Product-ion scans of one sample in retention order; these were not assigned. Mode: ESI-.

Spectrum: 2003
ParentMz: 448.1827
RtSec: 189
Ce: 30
mz_values: [61.9870]
intensity_values: [1.00]

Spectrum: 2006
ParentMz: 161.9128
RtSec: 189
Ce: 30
mz_values: [61.9870, 115.9196, 161.9127]
intensity_values: [0.05, 1.00, 0.30]

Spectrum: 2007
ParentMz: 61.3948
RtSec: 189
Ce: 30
mz_values: [61.3933, 61.3974, 61.5799, 61.8542]
intensity_values: [0.90, 0.64, 0.49, 1.00]

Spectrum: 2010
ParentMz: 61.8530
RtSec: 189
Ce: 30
mz_values: [61.9870]
intensity_values: [1.00]

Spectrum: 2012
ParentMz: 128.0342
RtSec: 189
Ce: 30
mz_values: [128.0343]
intensity_values: [1.00]

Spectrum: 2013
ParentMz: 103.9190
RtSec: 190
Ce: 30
mz_values: [103.9191]
intensity_values: [1.00]

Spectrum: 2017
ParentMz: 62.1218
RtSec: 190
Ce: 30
mz_values: [61.9870]
intensity_values: [1.00]

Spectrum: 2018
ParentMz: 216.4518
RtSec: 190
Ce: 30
mz_values: [85.0283, 103.9806, 124.8899, 188.8937]
intensity_values: [0.37, 0.25, 1.00, 0.52]

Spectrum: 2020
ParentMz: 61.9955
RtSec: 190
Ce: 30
mz_values: [61.9870]
intensity_values: [1.00]

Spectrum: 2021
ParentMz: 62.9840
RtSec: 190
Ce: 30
mz_values: [62.9841, 62.9909]
intensity_values: [1.00, 0.30]

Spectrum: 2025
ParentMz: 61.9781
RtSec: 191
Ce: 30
mz_values: [61.9870]
intensity_values: [1.00]

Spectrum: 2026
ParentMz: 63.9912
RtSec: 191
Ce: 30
mz_values: [63.9913]
intensity_values: [1.00]

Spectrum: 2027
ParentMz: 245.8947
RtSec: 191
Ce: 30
mz_values: [61.9870, 63.9912, 153.9074, 199.9012, 245.8948]
intensity_values: [1.00, 0.02, 0.02, 0.44, 0.55]

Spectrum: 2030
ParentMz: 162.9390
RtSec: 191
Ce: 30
mz_values: [61.9870, 116.9197]
intensity_values: [1.00, 0.11]

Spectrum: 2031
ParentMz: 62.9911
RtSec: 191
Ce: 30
mz_values: [62.9841, 62.9909]
intensity_values: [1.00, 0.30]

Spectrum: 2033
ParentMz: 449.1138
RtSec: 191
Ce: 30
mz_values: [61.9870, 62.9841]
intensity_values: [1.00, 0.02]

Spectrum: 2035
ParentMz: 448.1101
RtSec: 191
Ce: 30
mz_values: [61.9870]
intensity_values: [1.00]

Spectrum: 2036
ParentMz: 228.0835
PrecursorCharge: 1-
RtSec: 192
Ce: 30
mz_values: [61.9870]
intensity_values: [1.00]

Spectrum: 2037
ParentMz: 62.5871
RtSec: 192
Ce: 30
mz_values: [61.9869, 62.9839, 62.9910]
intensity_values: [1.00, 0.03, 0.01]

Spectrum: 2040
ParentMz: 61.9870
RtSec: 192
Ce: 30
mz_values: [61.9870]
intensity_values: [1.00]

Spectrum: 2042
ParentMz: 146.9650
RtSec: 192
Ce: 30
mz_values: [51.1282, 61.3489, 61.9870, 68.4288, 98.6645, 119.0705]
intensity_values: [0.01, 0.01, 1.00, 0.01, 0.01, 0.01]

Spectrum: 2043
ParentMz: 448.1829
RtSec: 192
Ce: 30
mz_values: [61.9870]
intensity_values: [1.00]

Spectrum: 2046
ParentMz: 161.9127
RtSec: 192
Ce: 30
mz_values: [61.9871, 115.9196, 161.9128]
intensity_values: [0.05, 1.00, 0.28]

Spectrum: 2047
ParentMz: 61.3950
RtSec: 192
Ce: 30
mz_values: [61.3937, 61.5801, 61.8514]
intensity_values: [1.00, 0.35, 0.52]

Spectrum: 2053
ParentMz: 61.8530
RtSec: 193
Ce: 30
mz_values: [61.9870]
intensity_values: [1.00]

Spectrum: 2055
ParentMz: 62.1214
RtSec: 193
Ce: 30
mz_values: [61.9870]
intensity_values: [1.00]

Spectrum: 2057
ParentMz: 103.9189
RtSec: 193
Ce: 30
mz_values: [103.9191]
intensity_values: [1.00]

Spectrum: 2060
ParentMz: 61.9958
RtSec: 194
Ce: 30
mz_values: [61.9870]
intensity_values: [1.00]

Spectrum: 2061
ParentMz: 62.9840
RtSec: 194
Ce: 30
mz_values: [62.9841, 62.9910]
intensity_values: [1.00, 0.31]

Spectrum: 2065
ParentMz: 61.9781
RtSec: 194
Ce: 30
mz_values: [61.9870]
intensity_values: [1.00]

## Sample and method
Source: Arabidopsis thaliana
Acquired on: Thermo Q Exactive HF hybrid Orbitrap
Material: plant tissue
Method: HILIC amide, negative mode
Dataset: Arabidopsis Nit1 knockout metabolomics
